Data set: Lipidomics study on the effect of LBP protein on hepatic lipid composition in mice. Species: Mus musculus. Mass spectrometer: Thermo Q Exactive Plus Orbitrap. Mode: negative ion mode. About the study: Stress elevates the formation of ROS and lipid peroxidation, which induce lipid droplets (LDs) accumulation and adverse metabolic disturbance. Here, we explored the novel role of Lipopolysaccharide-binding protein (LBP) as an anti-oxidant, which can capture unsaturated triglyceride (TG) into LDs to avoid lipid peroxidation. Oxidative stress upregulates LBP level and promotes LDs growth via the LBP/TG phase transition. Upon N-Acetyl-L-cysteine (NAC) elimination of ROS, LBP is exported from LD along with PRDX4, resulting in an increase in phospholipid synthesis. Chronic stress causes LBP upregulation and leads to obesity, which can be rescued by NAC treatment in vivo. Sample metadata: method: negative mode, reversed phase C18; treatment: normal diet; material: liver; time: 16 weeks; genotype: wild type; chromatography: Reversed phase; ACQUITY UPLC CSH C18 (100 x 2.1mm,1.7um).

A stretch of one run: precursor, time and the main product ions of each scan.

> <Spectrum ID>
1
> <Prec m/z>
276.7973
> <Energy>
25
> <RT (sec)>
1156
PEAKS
(126.903,39)
(276.797,100)

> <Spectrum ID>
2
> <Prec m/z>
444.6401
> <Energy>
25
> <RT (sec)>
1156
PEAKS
(126.903,100)
(229.269,5)

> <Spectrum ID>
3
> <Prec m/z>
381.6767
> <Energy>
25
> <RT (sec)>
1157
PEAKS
(126.903,24)
(254.773,100)
(381.678,5)

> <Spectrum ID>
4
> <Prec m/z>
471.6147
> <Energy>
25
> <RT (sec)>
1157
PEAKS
(97.064,6)
(126.903,4)
(159.064,4)
(233.102,5)
(255.231,7)
(344.711,100)

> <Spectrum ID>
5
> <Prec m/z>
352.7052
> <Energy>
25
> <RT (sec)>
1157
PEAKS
(102.947,3)
(126.903,71)
(146.937,5)
(352.705,100)

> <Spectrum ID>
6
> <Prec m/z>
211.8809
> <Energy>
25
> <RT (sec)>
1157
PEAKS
(126.903,100)
(211.881,24)

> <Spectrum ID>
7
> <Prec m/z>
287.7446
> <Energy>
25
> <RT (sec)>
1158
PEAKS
(160.840,100)

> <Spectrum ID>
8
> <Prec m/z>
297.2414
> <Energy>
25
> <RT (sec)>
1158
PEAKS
(92.926,21)
(102.955,11)
(126.904,3)
(144.888,3)
(165.865,2)
(189.806,2)
(229.825,3)
(297.241,100)

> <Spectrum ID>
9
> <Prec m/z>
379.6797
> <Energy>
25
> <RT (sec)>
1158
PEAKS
(126.903,9)
(252.776,100)
(379.679,4)

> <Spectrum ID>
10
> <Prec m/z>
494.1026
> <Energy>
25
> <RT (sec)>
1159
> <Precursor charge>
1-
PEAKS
(144.890,5)
(220.852,11)
(222.849,23)
(456.129,39)
(458.127,100)
(494.102,65)

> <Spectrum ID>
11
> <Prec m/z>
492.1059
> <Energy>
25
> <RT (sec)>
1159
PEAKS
(220.852,22)
(230.925,4)
(456.129,100)
(492.106,43)

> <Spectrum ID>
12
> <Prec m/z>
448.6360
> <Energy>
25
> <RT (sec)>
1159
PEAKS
(76.014,3)
(98.274,4)
(104.729,3)
(110.940,3)
(118.739,3)
(126.903,52)
(448.635,100)

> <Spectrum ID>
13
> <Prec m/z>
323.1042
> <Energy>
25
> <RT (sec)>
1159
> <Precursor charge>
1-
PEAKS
(265.146,100)
(323.105,11)

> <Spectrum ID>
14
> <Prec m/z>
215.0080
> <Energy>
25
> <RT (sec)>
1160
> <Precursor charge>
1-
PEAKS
(214.958,1)
(215.008,100)

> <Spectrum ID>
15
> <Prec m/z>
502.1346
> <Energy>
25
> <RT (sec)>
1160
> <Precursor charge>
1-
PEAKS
(92.941,5)
(126.903,8)
(220.851,22)
(229.980,6)
(456.129,100)
(470.432,6)

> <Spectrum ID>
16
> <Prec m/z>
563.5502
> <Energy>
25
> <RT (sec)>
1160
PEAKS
(98.267,4)
(110.934,5)
(228.928,7)
(244.463,4)
(301.547,5)
(330.622,4)
(436.646,100)

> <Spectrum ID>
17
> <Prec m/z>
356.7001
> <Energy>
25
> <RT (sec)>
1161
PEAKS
(126.903,74)
(182.103,3)
(310.903,12)
(356.700,100)

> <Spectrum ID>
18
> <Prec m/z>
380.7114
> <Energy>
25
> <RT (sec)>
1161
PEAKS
(126.903,100)
(380.711,54)

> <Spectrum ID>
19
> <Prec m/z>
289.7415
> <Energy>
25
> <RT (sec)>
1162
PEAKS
(162.837,100)
(177.912,10)
(289.743,4)

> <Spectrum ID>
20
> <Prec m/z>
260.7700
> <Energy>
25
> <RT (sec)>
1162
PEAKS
(125.096,9)
(126.903,100)
(187.096,22)
(260.770,69)

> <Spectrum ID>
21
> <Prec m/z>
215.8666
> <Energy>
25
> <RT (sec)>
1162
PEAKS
(125.871,73)
(144.007,31)
(157.861,100)

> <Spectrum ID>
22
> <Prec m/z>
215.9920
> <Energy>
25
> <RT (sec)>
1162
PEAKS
(125.871,5)
(144.007,2)
(157.861,5)
(215.992,100)

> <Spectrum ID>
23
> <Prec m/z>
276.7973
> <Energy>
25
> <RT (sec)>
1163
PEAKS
(126.903,40)
(276.797,100)

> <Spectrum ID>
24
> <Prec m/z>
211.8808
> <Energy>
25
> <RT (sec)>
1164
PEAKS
(126.903,100)
(211.881,25)

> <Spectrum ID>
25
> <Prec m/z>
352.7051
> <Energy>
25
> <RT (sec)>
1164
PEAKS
(126.903,66)
(146.937,4)
(352.705,100)

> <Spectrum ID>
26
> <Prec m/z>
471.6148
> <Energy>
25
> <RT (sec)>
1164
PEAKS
(97.064,7)
(126.903,7)
(159.065,5)
(255.230,8)
(344.662,4)
(344.711,100)

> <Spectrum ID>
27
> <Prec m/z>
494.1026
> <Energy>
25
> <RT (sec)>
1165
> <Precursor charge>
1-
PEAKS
(220.852,8)
(222.848,24)
(230.916,4)
(456.129,35)
(458.127,100)
(494.103,68)

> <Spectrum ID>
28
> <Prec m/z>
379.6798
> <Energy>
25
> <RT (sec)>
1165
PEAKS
(126.903,8)
(252.776,100)

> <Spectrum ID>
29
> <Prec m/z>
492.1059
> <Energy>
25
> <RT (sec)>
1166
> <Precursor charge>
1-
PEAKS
(220.852,25)
(227.916,5)
(456.129,100)
(492.105,47)

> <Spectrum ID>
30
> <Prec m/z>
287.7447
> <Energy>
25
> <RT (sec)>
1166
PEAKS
(160.840,100)

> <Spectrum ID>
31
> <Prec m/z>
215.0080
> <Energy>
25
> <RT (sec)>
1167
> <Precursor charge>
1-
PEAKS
(214.959,1)
(215.008,100)
(215.056,1)

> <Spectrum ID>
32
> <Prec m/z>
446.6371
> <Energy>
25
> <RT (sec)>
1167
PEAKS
(126.903,100)
(229.016,7)

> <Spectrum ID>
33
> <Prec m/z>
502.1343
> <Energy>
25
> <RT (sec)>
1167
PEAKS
(168.038,4)
(220.852,24)
(456.130,100)

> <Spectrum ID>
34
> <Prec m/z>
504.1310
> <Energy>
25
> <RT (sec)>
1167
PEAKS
(187.941,7)
(191.142,4)
(207.847,4)
(222.848,21)
(231.930,16)
(458.126,100)

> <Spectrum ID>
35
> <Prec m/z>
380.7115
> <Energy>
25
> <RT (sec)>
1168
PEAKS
(126.903,100)
(380.711,59)

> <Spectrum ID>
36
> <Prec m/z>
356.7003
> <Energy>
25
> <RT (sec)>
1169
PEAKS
(126.903,71)
(144.894,3)
(310.903,10)
(356.700,100)

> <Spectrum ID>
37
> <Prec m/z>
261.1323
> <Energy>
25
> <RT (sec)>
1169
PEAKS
(125.095,25)
(126.903,100)
(187.096,64)
(261.134,29)

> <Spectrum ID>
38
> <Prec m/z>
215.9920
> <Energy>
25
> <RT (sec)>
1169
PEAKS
(125.871,6)
(144.007,2)
(157.861,5)
(215.991,100)

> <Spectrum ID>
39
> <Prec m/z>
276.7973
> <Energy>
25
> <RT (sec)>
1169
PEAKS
(126.903,36)
(276.797,100)

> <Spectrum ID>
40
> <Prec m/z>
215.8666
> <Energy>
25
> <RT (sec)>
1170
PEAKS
(125.871,77)
(144.007,31)
(157.861,100)

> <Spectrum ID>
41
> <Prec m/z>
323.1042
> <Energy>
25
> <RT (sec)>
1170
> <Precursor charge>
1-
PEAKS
(126.903,4)
(265.146,100)
(265.179,5)
(323.105,11)

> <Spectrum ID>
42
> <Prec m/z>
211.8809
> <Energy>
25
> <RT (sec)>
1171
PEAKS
(126.903,100)
(211.881,22)

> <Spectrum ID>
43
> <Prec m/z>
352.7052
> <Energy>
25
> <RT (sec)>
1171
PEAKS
(126.903,74)
(146.937,4)
(352.705,100)

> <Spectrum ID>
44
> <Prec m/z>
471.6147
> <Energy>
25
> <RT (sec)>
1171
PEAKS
(97.064,5)
(126.903,5)
(255.232,4)
(344.711,100)

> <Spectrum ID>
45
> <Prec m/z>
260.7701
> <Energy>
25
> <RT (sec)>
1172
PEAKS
(125.096,11)
(126.903,100)
(187.096,20)
(260.770,85)

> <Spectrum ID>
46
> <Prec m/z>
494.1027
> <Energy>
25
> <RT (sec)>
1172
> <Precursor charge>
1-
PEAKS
(174.160,4)
(220.852,5)
(221.900,6)
(222.849,22)
(268.060,4)
(456.066,5)
(456.131,44)
(458.126,100)
(494.103,70)

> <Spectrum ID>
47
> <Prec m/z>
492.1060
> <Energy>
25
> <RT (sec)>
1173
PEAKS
(220.851,25)
(456.129,100)
(492.106,46)

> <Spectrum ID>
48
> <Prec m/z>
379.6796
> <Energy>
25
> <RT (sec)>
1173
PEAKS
(126.903,9)
(252.776,100)
(379.677,4)

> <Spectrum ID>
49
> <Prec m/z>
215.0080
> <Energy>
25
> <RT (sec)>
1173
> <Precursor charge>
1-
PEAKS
(214.958,1)
(215.008,100)
(215.056,1)

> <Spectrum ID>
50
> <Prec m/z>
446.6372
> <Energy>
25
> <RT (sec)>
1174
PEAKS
(126.903,45)
(229.947,2)
(446.637,100)

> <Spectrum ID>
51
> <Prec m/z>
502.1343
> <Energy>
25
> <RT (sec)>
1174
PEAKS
(126.902,5)
(220.852,30)
(323.947,4)
(456.129,100)

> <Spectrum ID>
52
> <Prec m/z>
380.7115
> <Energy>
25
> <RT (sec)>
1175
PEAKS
(126.903,100)
(380.711,60)

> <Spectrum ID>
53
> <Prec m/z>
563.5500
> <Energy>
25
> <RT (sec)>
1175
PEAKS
(110.939,36)
(235.995,35)
(436.715,64)
(563.552,100)

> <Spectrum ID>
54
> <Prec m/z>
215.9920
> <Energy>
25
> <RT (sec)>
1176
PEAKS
(125.871,6)
(144.007,2)
(157.861,6)
(215.992,100)

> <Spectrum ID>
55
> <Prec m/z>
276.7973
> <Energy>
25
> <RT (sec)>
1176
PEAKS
(126.903,39)
(276.797,100)

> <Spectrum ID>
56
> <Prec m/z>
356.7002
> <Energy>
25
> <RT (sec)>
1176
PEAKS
(126.903,70)
(310.901,6)
(356.700,100)

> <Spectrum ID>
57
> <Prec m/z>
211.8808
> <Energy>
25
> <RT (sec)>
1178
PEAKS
(126.903,100)
(211.881,23)

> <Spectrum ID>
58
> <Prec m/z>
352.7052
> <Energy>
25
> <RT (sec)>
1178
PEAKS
(126.903,71)
(146.937,3)
(352.705,100)

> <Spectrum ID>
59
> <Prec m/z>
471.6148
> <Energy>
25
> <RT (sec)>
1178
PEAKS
(97.064,10)
(126.903,5)
(159.064,5)
(215.091,5)
(255.231,8)
(344.711,100)

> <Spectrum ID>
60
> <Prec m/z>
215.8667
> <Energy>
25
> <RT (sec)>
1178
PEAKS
(125.871,82)
(144.007,35)
(157.861,100)

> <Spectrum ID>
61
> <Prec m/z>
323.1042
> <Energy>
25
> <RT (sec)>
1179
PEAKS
(265.146,100)
(323.104,11)

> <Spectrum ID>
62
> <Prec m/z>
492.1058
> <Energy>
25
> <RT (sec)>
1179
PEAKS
(220.851,24)
(456.130,100)
(492.107,45)

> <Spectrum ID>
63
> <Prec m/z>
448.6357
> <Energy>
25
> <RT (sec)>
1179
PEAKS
(126.903,54)
(448.636,100)

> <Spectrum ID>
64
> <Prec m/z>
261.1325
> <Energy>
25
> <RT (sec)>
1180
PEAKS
(125.095,26)
(126.903,100)
(187.096,66)
(261.133,28)

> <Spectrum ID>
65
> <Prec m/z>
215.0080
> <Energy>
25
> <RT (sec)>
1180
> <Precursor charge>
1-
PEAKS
(214.959,1)
(215.008,100)
(215.071,1)

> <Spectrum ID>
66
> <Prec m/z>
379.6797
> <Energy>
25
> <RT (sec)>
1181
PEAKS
(126.903,9)
(252.747,6)
(252.776,100)

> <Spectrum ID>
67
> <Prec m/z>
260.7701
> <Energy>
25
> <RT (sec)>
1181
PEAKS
(125.096,14)
(126.903,100)
(187.096,25)
(260.770,77)

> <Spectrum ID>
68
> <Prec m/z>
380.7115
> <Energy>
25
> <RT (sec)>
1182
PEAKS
(126.903,100)
(380.712,58)

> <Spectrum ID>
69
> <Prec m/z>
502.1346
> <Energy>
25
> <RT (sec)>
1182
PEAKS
(82.075,5)
(126.903,8)
(189.947,6)
(220.852,22)
(414.191,7)
(456.129,100)

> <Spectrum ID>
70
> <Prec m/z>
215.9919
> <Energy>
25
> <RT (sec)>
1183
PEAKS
(125.871,5)
(144.007,2)
(157.861,6)
(215.992,100)

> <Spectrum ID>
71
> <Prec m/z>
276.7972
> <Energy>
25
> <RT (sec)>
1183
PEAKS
(92.926,2)
(126.903,39)
(276.797,100)

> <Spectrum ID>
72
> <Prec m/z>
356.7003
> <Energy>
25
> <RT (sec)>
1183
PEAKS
(94.923,4)
(126.903,80)
(228.771,6)
(310.902,11)
(356.700,100)

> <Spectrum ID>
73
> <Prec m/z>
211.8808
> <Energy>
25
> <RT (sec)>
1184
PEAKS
(126.903,100)
(211.881,22)

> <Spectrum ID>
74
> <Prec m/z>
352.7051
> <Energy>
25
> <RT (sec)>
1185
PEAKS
(126.903,79)
(146.937,5)
(352.705,100)

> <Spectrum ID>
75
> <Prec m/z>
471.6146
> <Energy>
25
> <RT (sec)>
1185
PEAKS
(97.064,7)
(126.904,5)
(159.065,5)
(233.101,7)
(255.230,8)
(344.711,100)

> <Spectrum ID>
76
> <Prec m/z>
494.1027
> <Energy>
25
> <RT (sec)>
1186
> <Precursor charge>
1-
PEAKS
(102.956,5)
(126.904,6)
(170.791,5)
(189.162,4)
(220.851,12)
(221.902,10)
(222.848,23)
(448.235,5)
(456.129,44)
(458.126,100)
(494.103,73)

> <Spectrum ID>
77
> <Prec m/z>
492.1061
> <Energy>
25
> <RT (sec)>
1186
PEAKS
(220.851,22)
(456.129,100)
(492.105,45)

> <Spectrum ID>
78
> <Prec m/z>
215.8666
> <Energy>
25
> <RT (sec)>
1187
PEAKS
(125.871,82)
(144.007,32)
(157.861,100)

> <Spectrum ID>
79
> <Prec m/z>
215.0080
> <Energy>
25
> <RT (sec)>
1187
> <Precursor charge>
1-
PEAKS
(214.958,1)
(215.008,100)
(215.047,1)
(215.056,1)

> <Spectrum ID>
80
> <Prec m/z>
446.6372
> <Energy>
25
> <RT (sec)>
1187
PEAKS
(126.903,100)

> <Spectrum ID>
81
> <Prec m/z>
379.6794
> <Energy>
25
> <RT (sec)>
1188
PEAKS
(126.904,7)
(252.776,100)
(379.675,8)

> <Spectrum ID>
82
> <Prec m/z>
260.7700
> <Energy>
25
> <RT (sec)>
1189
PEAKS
(125.096,8)
(126.903,100)
(187.096,19)
(260.770,77)

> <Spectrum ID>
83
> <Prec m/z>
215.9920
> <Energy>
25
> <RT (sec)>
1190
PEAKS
(125.871,5)
(144.007,2)
(157.861,6)
(215.992,100)

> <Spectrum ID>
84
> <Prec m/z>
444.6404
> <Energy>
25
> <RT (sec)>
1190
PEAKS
(126.903,55)
(444.640,100)

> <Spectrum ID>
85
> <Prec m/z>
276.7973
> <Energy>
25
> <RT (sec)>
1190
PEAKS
(92.926,2)
(126.903,38)
(276.797,100)

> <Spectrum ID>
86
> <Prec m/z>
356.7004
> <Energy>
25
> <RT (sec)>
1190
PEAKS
(126.903,69)
(228.783,5)
(310.905,6)
(356.700,100)

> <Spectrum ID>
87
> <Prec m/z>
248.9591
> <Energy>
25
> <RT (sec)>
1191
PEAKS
(112.984,100)
(126.903,6)

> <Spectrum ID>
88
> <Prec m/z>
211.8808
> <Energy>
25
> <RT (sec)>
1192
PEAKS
(126.903,100)
(211.881,21)

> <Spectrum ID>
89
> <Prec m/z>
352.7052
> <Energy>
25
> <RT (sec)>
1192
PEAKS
(126.903,79)
(146.936,5)
(352.705,100)

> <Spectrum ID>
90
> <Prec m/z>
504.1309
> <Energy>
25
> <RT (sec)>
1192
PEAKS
(80.891,4)
(187.940,7)
(222.847,20)
(227.981,9)
(231.929,17)
(299.247,4)
(299.915,6)
(401.806,6)
(458.126,100)

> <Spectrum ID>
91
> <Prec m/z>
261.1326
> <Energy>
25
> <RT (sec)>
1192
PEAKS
(125.095,33)
(126.903,100)
(187.095,70)
(261.132,31)
